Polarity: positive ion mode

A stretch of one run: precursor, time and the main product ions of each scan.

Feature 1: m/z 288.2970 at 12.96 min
70.0681 -- 50, 85.1033 -- 4, 88.0798 -- 100, 89.0824 -- 14, 102.0963 -- 5, 106.0899 -- 53, 127.0534 -- 6, 178.9541 -- 6, 179.0040 -- 6, 180.0087 -- 5, 203.0060 -- 5, 205.0253 -- 13, 206.9935 -- 7, 244.2666 -- 4, 248.9958 -- 5, 250.9735 -- 8, 270.2921 -- 19, 288.2965 -- 48

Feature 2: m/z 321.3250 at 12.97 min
67.0577 -- 8, 69.0723 -- 10, 81.0744 -- 33, 83.0897 -- 14, 91.0619 -- 16, 93.0741 -- 20, 95.0907 -- 23, 109.1057 -- 9, 121.1067 -- 11, 248.9958 -- 76, 249.9957 -- 22, 250.9845 -- 18, 265.0277 -- 100, 266.0344 -- 14, 267.0226 -- 13, 281.0605 -- 49, 282.0591 -- 17, 283.0441 -- 12

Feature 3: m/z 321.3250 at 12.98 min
79.0566 -- 11, 81.0740 -- 27, 83.0911 -- 24, 95.0895 -- 56, 97.1057 -- 13, 107.0867 -- 12, 149.1330 -- 11, 192.9851 -- 11, 205.0195 -- 15, 207.0441 -- 12, 248.9939 -- 100, 249.9998 -- 35, 250.9857 -- 26, 265.0286 -- 62, 266.0274 -- 18, 267.0127 -- 11, 281.0605 -- 47, 283.0492 -- 13

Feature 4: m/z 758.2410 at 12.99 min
73.0505 -- 8, 147.0706 -- 37, 149.0503 -- 24, 207.0389 -- 19, 221.0913 -- 33, 265.0275 -- 5, 267.0074 -- 15, 281.0593 -- 100, 282.0598 -- 26, 283.0570 -- 9, 324.9958 -- 7, 326.9755 -- 30, 327.9747 -- 6, 341.0267 -- 54, 342.0281 -- 14, 343.0239 -- 6, 355.0793 -- 10, 415.0474 -- 11

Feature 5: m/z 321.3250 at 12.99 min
67.0575 -- 13, 69.0735 -- 15, 77.0428 -- 13, 79.0585 -- 19, 81.0736 -- 27, 83.0908 -- 15, 93.0745 -- 17, 95.0903 -- 56, 109.1076 -- 27, 192.9858 -- 14, 205.0228 -- 17, 207.0297 -- 25, 248.9949 -- 100, 250.9723 -- 20, 250.9955 -- 18, 265.0296 -- 83, 267.0049 -- 14, 281.0594 -- 46

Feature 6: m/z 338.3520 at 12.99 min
67.0580 -- 18, 69.0735 -- 58, 77.0421 -- 24, 79.0581 -- 55, 81.0739 -- 72, 83.0895 -- 100, 91.0580 -- 31, 93.0738 -- 88, 95.0897 -- 87, 97.0689 -- 47, 97.1052 -- 79, 100.0798 -- 32, 107.0897 -- 63, 109.1054 -- 36, 111.0847 -- 29, 114.0956 -- 18, 121.1055 -- 43, 135.1219 -- 37

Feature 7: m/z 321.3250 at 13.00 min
77.0414 -- 23, 79.0595 -- 29, 81.0733 -- 48, 83.0891 -- 46, 93.0743 -- 40, 95.0903 -- 58, 97.1052 -- 24, 107.0897 -- 28, 109.1030 -- 26, 121.1071 -- 26, 135.1187 -- 32, 191.0060 -- 17, 205.0229 -- 29, 248.9954 -- 100, 249.9943 -- 27, 265.0275 -- 86, 267.0097 -- 16, 281.0587 -- 75

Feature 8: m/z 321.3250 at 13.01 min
67.0566 -- 15, 69.0726 -- 25, 79.0575 -- 35, 81.0743 -- 74, 83.0905 -- 25, 93.0726 -- 23, 95.0904 -- 87, 97.1064 -- 31, 107.0897 -- 22, 109.1034 -- 45, 121.1051 -- 20, 135.1237 -- 14, 191.0085 -- 19, 248.9953 -- 100, 265.0289 -- 68, 266.0289 -- 19, 281.0590 -- 49, 282.0565 -- 13

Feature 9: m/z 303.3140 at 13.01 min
79.0577 -- 28, 81.0749 -- 47, 88.0811 -- 49, 91.0588 -- 100, 93.0698 -- 60, 95.0894 -- 38, 107.0880 -- 43, 121.1045 -- 31, 135.1198 -- 35, 136.1221 -- 10, 149.1413 -- 13, 160.0821 -- 13, 202.9978 -- 19, 205.0215 -- 9, 248.9971 -- 55, 256.2666 -- 55, 267.0168 -- 11, 286.2882 -- 10

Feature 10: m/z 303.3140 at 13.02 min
67.0594 -- 20, 77.0429 -- 26, 79.0582 -- 40, 81.0710 -- 31, 88.0799 -- 18, 91.0585 -- 100, 93.0717 -- 75, 95.0875 -- 33, 105.0759 -- 40, 107.0922 -- 35, 109.1051 -- 13, 118.0918 -- 11, 121.1032 -- 14, 135.1197 -- 43, 205.0178 -- 17, 248.9948 -- 41, 256.2753 -- 20, 265.0234 -- 14

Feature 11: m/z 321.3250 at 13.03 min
67.0570 -- 21, 69.0730 -- 39, 79.0579 -- 51, 81.0738 -- 58, 83.0877 -- 35, 93.0733 -- 30, 95.0892 -- 94, 97.1053 -- 45, 107.0904 -- 33, 109.1063 -- 36, 121.1080 -- 22, 205.0237 -- 31, 207.0325 -- 19, 248.9966 -- 100, 249.9950 -- 31, 265.0285 -- 80, 266.0310 -- 19, 281.0572 -- 33

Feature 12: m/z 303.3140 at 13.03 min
77.0432 -- 9, 79.0596 -- 19, 81.0734 -- 15, 82.0786 -- 9, 88.0785 -- 46, 91.0567 -- 100, 93.0656 -- 24, 93.0741 -- 56, 95.0908 -- 22, 107.0786 -- 11, 107.0901 -- 31, 121.1068 -- 18, 123.1224 -- 14, 149.1393 -- 17, 248.9949 -- 30, 249.9972 -- 12, 265.0259 -- 17, 268.0107 -- 9

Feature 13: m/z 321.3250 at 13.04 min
67.0595 -- 26, 79.0589 -- 38, 81.0719 -- 60, 93.0740 -- 45, 95.0905 -- 99, 107.0875 -- 39, 109.1052 -- 25, 121.1057 -- 45, 191.0058 -- 26, 205.0253 -- 34, 207.0366 -- 21, 248.9952 -- 100, 249.9961 -- 41, 265.0284 -- 84, 266.0273 -- 18, 267.0203 -- 35, 281.0579 -- 63, 282.0600 -- 27

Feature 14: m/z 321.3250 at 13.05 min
67.0565 -- 20, 69.0741 -- 14, 79.0577 -- 13, 81.0736 -- 29, 83.0889 -- 19, 91.0583 -- 15, 95.0859 -- 35, 97.1052 -- 17, 107.0900 -- 15, 109.1050 -- 27, 205.0229 -- 17, 248.9961 -- 100, 250.9863 -- 27, 265.0272 -- 72, 266.0251 -- 14, 267.0096 -- 15, 281.0555 -- 36, 282.0595 -- 14

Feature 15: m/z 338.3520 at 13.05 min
67.0581 -- 20, 69.0737 -- 48, 77.0421 -- 17, 79.0580 -- 47, 81.0735 -- 62, 83.0893 -- 100, 86.0638 -- 17, 91.0585 -- 25, 93.0738 -- 81, 95.0894 -- 82, 97.0689 -- 48, 97.1049 -- 75, 100.0798 -- 27, 107.0900 -- 55, 109.1052 -- 29, 111.0846 -- 25, 121.1053 -- 45, 135.1218 -- 33

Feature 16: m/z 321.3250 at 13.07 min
79.0592 -- 7, 93.0729 -- 17, 95.0896 -- 15, 107.0904 -- 8, 135.1177 -- 16, 178.9988 -- 8, 191.0046 -- 11, 205.0194 -- 17, 207.0386 -- 13, 209.0209 -- 10, 248.9940 -- 100, 249.9946 -- 23, 250.9913 -- 25, 265.0284 -- 100, 266.0200 -- 24, 267.0282 -- 8, 281.0591 -- 67, 283.0583 -- 11

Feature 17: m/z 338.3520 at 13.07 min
69.0737 -- 47, 77.0428 -- 18, 79.0579 -- 45, 81.0736 -- 69, 83.0896 -- 100, 86.0657 -- 18, 91.0578 -- 27, 93.0738 -- 82, 95.0896 -- 82, 97.0692 -- 43, 97.1053 -- 78, 100.0809 -- 21, 107.0894 -- 68, 109.1054 -- 39, 111.0849 -- 20, 114.0959 -- 17, 121.1052 -- 43, 135.1224 -- 31

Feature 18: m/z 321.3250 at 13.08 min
73.0507 -- 8, 81.0704 -- 5, 93.0732 -- 9, 95.0862 -- 8, 107.0888 -- 5, 191.0034 -- 7, 192.9825 -- 15, 205.0224 -- 15, 207.0399 -- 6, 209.0173 -- 6, 248.9961 -- 100, 249.9973 -- 21, 250.9798 -- 25, 265.0302 -- 55, 266.0306 -- 8, 267.0134 -- 9, 281.0613 -- 27, 282.0619 -- 9

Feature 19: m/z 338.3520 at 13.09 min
69.0737 -- 75, 79.0588 -- 48, 81.0734 -- 66, 83.0523 -- 20, 83.0893 -- 88, 86.0643 -- 25, 91.0575 -- 36, 93.0748 -- 72, 95.0896 -- 100, 97.0681 -- 57, 97.1052 -- 88, 100.0817 -- 22, 107.0896 -- 85, 109.1051 -- 29, 111.0849 -- 29, 114.0961 -- 32, 121.1064 -- 46, 135.1215 -- 40

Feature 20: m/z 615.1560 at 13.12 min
73.0515 -- 1, 147.0670 -- 1, 148.0683 -- 1, 149.0488 -- 1, 149.0692 -- 1, 221.0903 -- 1, 222.0913 -- 1, 223.0878 -- 1, 268.0077 -- 1, 269.0033 -- 2, 270.0033 -- 1, 270.9864 -- 1, 283.0591 -- 1, 284.0563 -- 1, 358.0806 -- 1, 402.9957 -- 1, 404.9857 -- 1, 615.1546 -- 100

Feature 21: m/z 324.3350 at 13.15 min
84.0850 -- 2, 86.1004 -- 52, 87.1031 -- 2, 140.1125 -- 2, 142.1272 -- 2, 156.1445 -- 3, 324.3352 -- 100

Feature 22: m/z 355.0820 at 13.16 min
73.0500 -- 100, 88.0312 -- 11, 99.0659 -- 14, 105.0719 -- 10, 207.0007 -- 15, 222.9438 -- 25, 224.9191 -- 16, 240.9277 -- 15, 250.9735 -- 98, 251.9698 -- 27, 252.9541 -- 47, 252.9719 -- 26, 253.9549 -- 17, 254.9301 -- 20, 254.9483 -- 11, 267.0091 -- 87, 268.0065 -- 17, 268.9874 -- 70

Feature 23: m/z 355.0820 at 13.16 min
73.0516 -- 72, 74.0526 -- 14, 85.0512 -- 7, 116.0535 -- 23, 161.1376 -- 6, 178.9728 -- 22, 207.0027 -- 9, 222.9411 -- 21, 250.9785 -- 100, 251.9739 -- 15, 252.9579 -- 43, 253.9577 -- 8, 254.9328 -- 8, 267.0042 -- 79, 268.0121 -- 21, 268.9876 -- 19, 269.0005 -- 10, 269.0111 -- 6

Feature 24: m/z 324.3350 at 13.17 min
86.1005 -- 49, 87.1037 -- 3, 140.1124 -- 2, 142.1276 -- 2, 156.1432 -- 3, 170.1602 -- 2, 324.3344 -- 100

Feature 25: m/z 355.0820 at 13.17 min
73.0506 -- 66, 74.0512 -- 11, 75.0312 -- 6, 77.0093 -- 6, 95.0975 -- 11, 207.0012 -- 6, 207.0399 -- 6, 222.9426 -- 7, 240.9539 -- 14, 250.9746 -- 82, 251.9621 -- 8, 251.9820 -- 8, 252.9614 -- 42, 253.9510 -- 7, 254.9336 -- 11, 267.0053 -- 100, 268.0108 -- 36, 268.9920 -- 32

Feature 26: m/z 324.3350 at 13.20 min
86.1003 -- 46, 140.1123 -- 3, 142.1290 -- 3, 156.1424 -- 4, 250.9830 -- 3, 267.0218 -- 2, 324.3354 -- 100

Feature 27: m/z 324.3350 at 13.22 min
69.0702 -- 1, 84.0851 -- 2, 86.1009 -- 34, 87.1063 -- 1, 140.1072 -- 1, 142.1295 -- 3, 156.1418 -- 4, 170.1630 -- 2, 250.9725 -- 5, 250.9905 -- 1, 250.9993 -- 2, 251.9770 -- 1, 252.9567 -- 3, 265.0308 -- 1, 267.0026 -- 2, 267.0252 -- 3, 283.0539 -- 1, 324.3357 -- 100

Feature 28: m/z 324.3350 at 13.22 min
84.0839 -- 3, 86.1004 -- 32, 87.1038 -- 2, 95.0891 -- 2, 127.0995 -- 2, 142.1300 -- 2, 156.1455 -- 2, 205.0254 -- 2, 222.9465 -- 3, 250.9673 -- 2, 250.9975 -- 4, 251.9849 -- 4, 252.9571 -- 3, 266.0242 -- 3, 267.0002 -- 2, 267.0246 -- 4, 283.0522 -- 1, 324.3347 -- 100

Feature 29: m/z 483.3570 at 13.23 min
79.0589 -- 36, 81.0743 -- 78, 83.0159 -- 8, 91.0576 -- 8, 93.0748 -- 35, 95.0913 -- 100, 107.0901 -- 14, 109.1041 -- 20, 119.0922 -- 10, 121.1056 -- 27, 149.1361 -- 13, 230.2480 -- 13, 324.0668 -- 11, 358.3012 -- 8, 366.4210 -- 8, 371.4460 -- 9, 423.3247 -- 37, 425.3471 -- 23

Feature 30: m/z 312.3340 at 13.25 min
72.0482 -- 4, 88.0789 -- 1, 95.0892 -- 1, 100.0792 -- 2, 102.0954 -- 6, 103.0967 -- 1, 114.0957 -- 1, 116.1115 -- 10, 130.1277 -- 4, 144.1417 -- 1, 312.3343 -- 100

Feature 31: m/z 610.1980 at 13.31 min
73.0506 -- 27, 147.0707 -- 37, 149.0508 -- 26, 221.0913 -- 59, 222.0923 -- 12, 265.0278 -- 14, 267.0074 -- 100, 268.0079 -- 22, 268.9917 -- 42, 281.0595 -- 72, 282.0600 -- 18, 285.0182 -- 8, 326.9751 -- 20, 355.0797 -- 42, 356.0805 -- 14, 357.0769 -- 7, 400.9954 -- 40, 401.9953 -- 12

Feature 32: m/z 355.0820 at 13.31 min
73.0509 -- 96, 88.0257 -- 7, 99.0627 -- 9, 116.0531 -- 8, 178.9703 -- 11, 207.0032 -- 14, 250.9759 -- 100, 251.9831 -- 30, 252.9524 -- 29, 252.9738 -- 16, 253.9570 -- 9, 254.9334 -- 7, 266.9961 -- 12, 267.0097 -- 54, 268.0063 -- 19, 268.9830 -- 17, 269.0033 -- 10, 313.3403 -- 74

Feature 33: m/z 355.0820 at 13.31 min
73.0502 -- 77, 95.0301 -- 6, 97.0442 -- 12, 116.0579 -- 10, 250.9771 -- 67, 251.9743 -- 16, 252.9674 -- 26, 253.9630 -- 12, 254.9325 -- 19, 254.9492 -- 6, 267.0078 -- 100, 267.1115 -- 6, 268.0092 -- 26, 268.9871 -- 29, 269.9930 -- 7, 285.0235 -- 6, 312.3326 -- 7, 313.3402 -- 49

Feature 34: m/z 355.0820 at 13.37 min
73.0494 -- 100, 111.0618 -- 8, 116.0552 -- 25, 165.9852 -- 12, 199.9749 -- 13, 250.9766 -- 85, 251.9785 -- 18, 252.9534 -- 41, 252.9749 -- 22, 253.9523 -- 13, 259.2009 -- 8, 267.0084 -- 68, 268.0095 -- 11, 268.9855 -- 36, 269.0046 -- 17, 285.0162 -- 8, 313.3495 -- 10, 325.0024 -- 13

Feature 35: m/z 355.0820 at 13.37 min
73.0512 -- 92, 74.0542 -- 12, 88.0270 -- 22, 116.0585 -- 25, 208.0118 -- 15, 222.9450 -- 43, 224.9359 -- 12, 250.9760 -- 100, 251.9785 -- 19, 252.9562 -- 17, 253.9510 -- 19, 254.9246 -- 41, 254.9506 -- 50, 267.0085 -- 71, 268.0133 -- 29, 268.9889 -- 39, 270.9735 -- 16, 313.3419 -- 18

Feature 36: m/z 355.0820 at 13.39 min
73.0483 -- 100, 74.0556 -- 16, 74.0650 -- 13, 93.0786 -- 15, 97.0500 -- 14, 99.0677 -- 21, 116.0559 -- 32, 165.9795 -- 27, 199.9771 -- 21, 207.0055 -- 12, 222.9379 -- 13, 229.9851 -- 12, 250.9782 -- 85, 252.9549 -- 33, 267.0038 -- 69, 268.9751 -- 16, 313.3347 -- 24, 342.1642 -- 13

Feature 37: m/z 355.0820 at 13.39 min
73.0505 -- 52, 88.0266 -- 18, 97.0504 -- 16, 116.0577 -- 28, 166.0219 -- 9, 166.9920 -- 11, 250.9741 -- 86, 251.9799 -- 31, 251.9974 -- 11, 252.9532 -- 26, 253.9479 -- 20, 254.9342 -- 17, 267.0058 -- 100, 268.0108 -- 13, 268.9841 -- 23, 270.9608 -- 13, 313.3443 -- 15, 340.1400 -- 21

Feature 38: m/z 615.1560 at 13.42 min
73.0480 -- 1, 147.0643 -- 1, 222.0875 -- 1, 267.0160 -- 1, 269.0070 -- 1, 270.9881 -- 1, 282.0580 -- 1, 283.0541 -- 2, 284.0620 -- 1, 285.0562 -- 1, 357.0707 -- 1, 358.0817 -- 1, 404.9901 -- 1, 615.1553 -- 100

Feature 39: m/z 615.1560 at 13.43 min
73.0494 -- 1, 223.0938 -- 1, 267.0007 -- 1, 268.0007 -- 1, 269.0069 -- 1, 270.0066 -- 1, 271.0077 -- 1, 281.0606 -- 1, 283.0536 -- 1, 404.9865 -- 1, 615.1546 -- 100

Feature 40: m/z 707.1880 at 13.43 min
82.0692 -- 1, 97.0989 -- 1, 137.1353 -- 1, 267.0084 -- 1, 281.0558 -- 1, 295.1610 -- 1, 345.0204 -- 1, 355.3884 -- 1, 424.1743 -- 1, 509.3171 -- 1, 535.3734 -- 1, 539.3489 -- 1, 541.4031 -- 1, 651.7381 -- 1, 707.1867 -- 100

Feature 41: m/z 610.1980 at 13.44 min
73.0505 -- 24, 147.0708 -- 29, 149.0503 -- 16, 221.0915 -- 54, 222.0915 -- 8, 265.0275 -- 10, 267.0077 -- 100, 268.0080 -- 18, 268.9915 -- 34, 281.0596 -- 66, 282.0601 -- 11, 285.0183 -- 7, 326.9729 -- 12, 355.0803 -- 36, 356.0797 -- 9, 400.9950 -- 27, 401.9956 -- 9, 402.9943 -- 7

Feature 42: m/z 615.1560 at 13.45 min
73.0502 -- 1, 147.0715 -- 1, 223.0919 -- 1, 268.0113 -- 1, 269.0073 -- 2, 270.9861 -- 1, 281.0627 -- 1, 283.0566 -- 1, 284.0540 -- 1, 286.0112 -- 1, 403.0026 -- 1, 404.9958 -- 1, 456.8206 -- 1, 615.1548 -- 100

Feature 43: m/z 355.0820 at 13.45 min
73.0509 -- 4, 74.0638 -- 4, 88.0795 -- 24, 95.0872 -- 4, 102.0937 -- 20, 107.0818 -- 4, 116.1103 -- 16, 130.1286 -- 4, 144.1454 -- 4, 166.9905 -- 4, 186.1912 -- 100, 186.2275 -- 4, 187.1932 -- 16, 250.9705 -- 8, 252.9699 -- 4, 254.9377 -- 5, 267.0068 -- 5, 298.3161 -- 5

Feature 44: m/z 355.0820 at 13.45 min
73.0512 -- 8, 88.0230 -- 4, 88.0797 -- 35, 102.0941 -- 9, 116.0561 -- 5, 116.1105 -- 5, 168.1805 -- 4, 186.1922 -- 100, 186.2253 -- 5, 187.1962 -- 17, 254.9608 -- 4, 256.2663 -- 4, 267.0066 -- 4, 268.9987 -- 3

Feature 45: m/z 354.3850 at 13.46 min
74.0643 -- 3, 85.1037 -- 4, 88.0791 -- 19, 102.0954 -- 13, 116.1135 -- 7, 186.1913 -- 92, 187.1925 -- 6, 270.2807 -- 5, 354.3830 -- 100

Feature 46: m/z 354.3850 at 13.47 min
73.0501 -- 3, 88.0796 -- 17, 102.0955 -- 14, 116.1126 -- 3, 186.1909 -- 70, 186.2316 -- 2, 187.1963 -- 15, 250.9779 -- 3, 354.3825 -- 100

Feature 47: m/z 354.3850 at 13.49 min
88.0797 -- 24, 102.0960 -- 16, 103.0972 -- 3, 130.1260 -- 3, 186.1910 -- 91, 187.1947 -- 13, 354.3839 -- 100

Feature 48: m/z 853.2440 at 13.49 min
269.0049 -- 1, 345.0283 -- 1, 595.0832 -- 1, 837.9665 -- 1, 853.2472 -- 100

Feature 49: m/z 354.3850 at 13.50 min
85.0707 -- 3, 88.0797 -- 13, 95.0900 -- 4, 102.0946 -- 8, 186.1914 -- 100, 187.1970 -- 5, 251.9662 -- 3, 267.0056 -- 4, 354.3819 -- 78

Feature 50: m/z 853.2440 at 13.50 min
344.0229 -- 1, 358.0691 -- 1, 853.2469 -- 100

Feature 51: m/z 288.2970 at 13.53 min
70.0696 -- 47, 71.0905 -- 12, 72.0361 -- 11, 88.0796 -- 100, 102.0859 -- 14, 102.0947 -- 6, 106.0912 -- 99, 152.8808 -- 4, 206.0217 -- 13, 206.9992 -- 9, 242.2556 -- 8, 244.2817 -- 4, 248.9896 -- 5, 249.9895 -- 6, 252.9593 -- 9, 270.2788 -- 27, 284.7845 -- 5, 288.2963 -- 83

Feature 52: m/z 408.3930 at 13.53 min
72.0468 -- 3, 86.0653 -- 4, 95.0873 -- 3, 212.2080 -- 14, 212.2442 -- 13, 230.2543 -- 8, 240.2393 -- 100, 241.2419 -- 14, 254.2533 -- 11, 380.3983 -- 37, 381.4032 -- 9, 408.3930 -- 7

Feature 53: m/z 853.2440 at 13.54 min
283.0528 -- 1, 342.0313 -- 1, 355.0842 -- 1, 408.3804 -- 1, 595.3759 -- 1, 771.3168 -- 1, 853.2471 -- 100

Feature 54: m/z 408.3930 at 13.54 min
86.0641 -- 7, 95.0902 -- 4, 114.0578 -- 4, 212.2081 -- 21, 212.2435 -- 21, 230.2534 -- 9, 240.2392 -- 100, 241.2443 -- 16, 254.2537 -- 12, 380.3984 -- 34, 381.4017 -- 8, 408.3939 -- 7

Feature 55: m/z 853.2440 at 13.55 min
111.0536 -- 1, 283.0548 -- 1, 408.3993 -- 1, 409.4001 -- 1, 609.9536 -- 1, 635.3206 -- 1, 673.5765 -- 1, 853.2441 -- 100

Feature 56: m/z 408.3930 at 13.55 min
86.0631 -- 3, 212.2067 -- 13, 212.2450 -- 20, 213.2114 -- 4, 230.2536 -- 9, 240.2397 -- 100, 241.2433 -- 11, 254.2545 -- 12, 255.2581 -- 3, 380.3988 -- 43, 381.3989 -- 12, 408.3949 -- 9

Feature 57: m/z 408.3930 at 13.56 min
72.0454 -- 3, 86.0645 -- 4, 95.0896 -- 4, 114.0590 -- 9, 212.2065 -- 20, 212.2439 -- 22, 230.2544 -- 12, 240.2398 -- 100, 241.2441 -- 15, 254.2549 -- 15, 380.3987 -- 60, 381.4008 -- 16, 408.3972 -- 5

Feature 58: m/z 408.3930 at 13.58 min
67.0587 -- 5, 72.0490 -- 5, 81.0727 -- 3, 86.0644 -- 5, 95.0892 -- 4, 114.0595 -- 10, 212.2084 -- 34, 212.2440 -- 24, 213.2135 -- 4, 230.2531 -- 13, 240.2399 -- 100, 241.2393 -- 22, 254.2578 -- 19, 255.2598 -- 5, 380.4001 -- 63, 381.4009 -- 17, 391.3760 -- 4, 408.3931 -- 17

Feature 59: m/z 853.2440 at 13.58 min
341.0285 -- 1, 342.0282 -- 1, 346.0146 -- 1, 792.4010 -- 1, 853.2468 -- 100

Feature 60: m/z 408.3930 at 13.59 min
72.0512 -- 5, 81.0736 -- 7, 85.1076 -- 4, 86.0624 -- 5, 212.2047 -- 32, 212.2437 -- 26, 230.2409 -- 7, 230.2602 -- 13, 240.2388 -- 100, 241.2417 -- 9, 241.2542 -- 4, 254.2552 -- 23, 282.2725 -- 9, 362.3828 -- 3, 380.3990 -- 59, 381.3972 -- 6, 390.3954 -- 5, 408.3936 -- 18

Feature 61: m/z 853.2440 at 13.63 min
283.0492 -- 1, 284.0668 -- 1, 343.0298 -- 1, 356.0794 -- 1, 357.0820 -- 1, 431.1083 -- 1, 853.2457 -- 100

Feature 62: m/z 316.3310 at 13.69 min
57.0716 -- 5, 70.0717 -- 17, 81.0712 -- 4, 88.0794 -- 66, 106.0914 -- 100, 107.0618 -- 4, 111.0499 -- 4, 129.0854 -- 4, 145.0966 -- 4, 147.0810 -- 4, 173.0821 -- 6, 201.1144 -- 7, 212.0222 -- 4, 213.1201 -- 4, 244.2654 -- 12, 270.9153 -- 11, 298.3185 -- 27, 316.3346 -- 45

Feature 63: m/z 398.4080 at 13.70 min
95.0896 -- 6, 105.0722 -- 3, 107.0907 -- 3, 147.1225 -- 5, 212.2444 -- 24, 213.1917 -- 9, 213.2472 -- 4, 230.2550 -- 100, 231.2574 -- 12, 380.3989 -- 4

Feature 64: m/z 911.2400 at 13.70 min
221.0909 -- 1, 223.0925 -- 1, 281.0570 -- 1, 282.0553 -- 1, 283.0467 -- 1, 341.0268 -- 1, 342.0276 -- 1, 343.0296 -- 1, 911.2350 -- 100

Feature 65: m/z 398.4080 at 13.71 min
81.0742 -- 4, 95.0889 -- 5, 105.0743 -- 4, 109.1059 -- 4, 212.2454 -- 24, 213.1908 -- 10, 213.2489 -- 3, 230.2548 -- 100, 231.2587 -- 14

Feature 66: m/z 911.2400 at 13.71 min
151.0424 -- 1, 221.0879 -- 1, 341.0211 -- 1, 343.0249 -- 1, 344.0238 -- 1, 357.0717 -- 1, 911.2360 -- 100

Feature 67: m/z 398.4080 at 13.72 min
95.0888 -- 5, 105.0737 -- 3, 147.1213 -- 4, 212.2018 -- 3, 212.2448 -- 28, 213.1922 -- 9, 213.2500 -- 4, 230.2550 -- 100, 231.2549 -- 10

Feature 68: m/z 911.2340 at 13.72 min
147.0733 -- 1, 223.0923 -- 1, 283.0524 -- 1, 342.0287 -- 1, 343.0219 -- 2, 357.0770 -- 1, 911.2345 -- 100

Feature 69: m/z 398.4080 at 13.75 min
67.0573 -- 3, 81.0719 -- 4, 91.0590 -- 3, 95.0898 -- 12, 107.0895 -- 4, 109.1049 -- 8, 119.0895 -- 6, 133.1023 -- 6, 135.1203 -- 4, 147.1207 -- 4, 161.1335 -- 8, 212.2466 -- 20, 213.1905 -- 5, 213.2493 -- 4, 230.2560 -- 100, 231.2564 -- 21

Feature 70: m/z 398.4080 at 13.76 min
71.0906 -- 4, 81.0752 -- 5, 91.0606 -- 5, 93.0695 -- 11, 95.0883 -- 7, 105.0751 -- 16, 107.0894 -- 9, 109.1054 -- 9, 119.0855 -- 7, 121.1049 -- 4, 133.1115 -- 5, 147.1212 -- 11, 149.1363 -- 5, 161.1370 -- 6, 212.2441 -- 25, 213.1959 -- 11, 230.2546 -- 100, 231.2596 -- 16

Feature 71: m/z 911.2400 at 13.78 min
124.0899 -- 2, 149.0537 -- 1, 223.0877 -- 1, 281.0592 -- 1, 342.0291 -- 1, 343.0275 -- 1, 357.0761 -- 1, 911.2346 -- 100

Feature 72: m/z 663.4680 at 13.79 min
251.0546 -- 3, 327.0876 -- 31, 383.1502 -- 48, 384.1555 -- 10, 439.2142 -- 70, 440.2162 -- 17, 495.2783 -- 100, 496.2818 -- 25, 497.2855 -- 4, 551.3432 -- 7

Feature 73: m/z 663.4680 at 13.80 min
327.0876 -- 31, 328.0924 -- 4, 383.1514 -- 60, 384.1529 -- 11, 439.2147 -- 90, 440.2187 -- 20, 495.2788 -- 100, 496.2822 -- 28, 497.2842 -- 4, 551.3430 -- 11

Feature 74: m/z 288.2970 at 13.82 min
70.0701 -- 29, 81.0776 -- 4, 85.1032 -- 6, 88.0798 -- 100, 106.0895 -- 60, 107.0933 -- 5, 139.0033 -- 3, 176.0949 -- 4, 178.9740 -- 3, 248.9818 -- 4, 250.9695 -- 13, 270.2893 -- 11, 271.2952 -- 9, 288.2980 -- 64
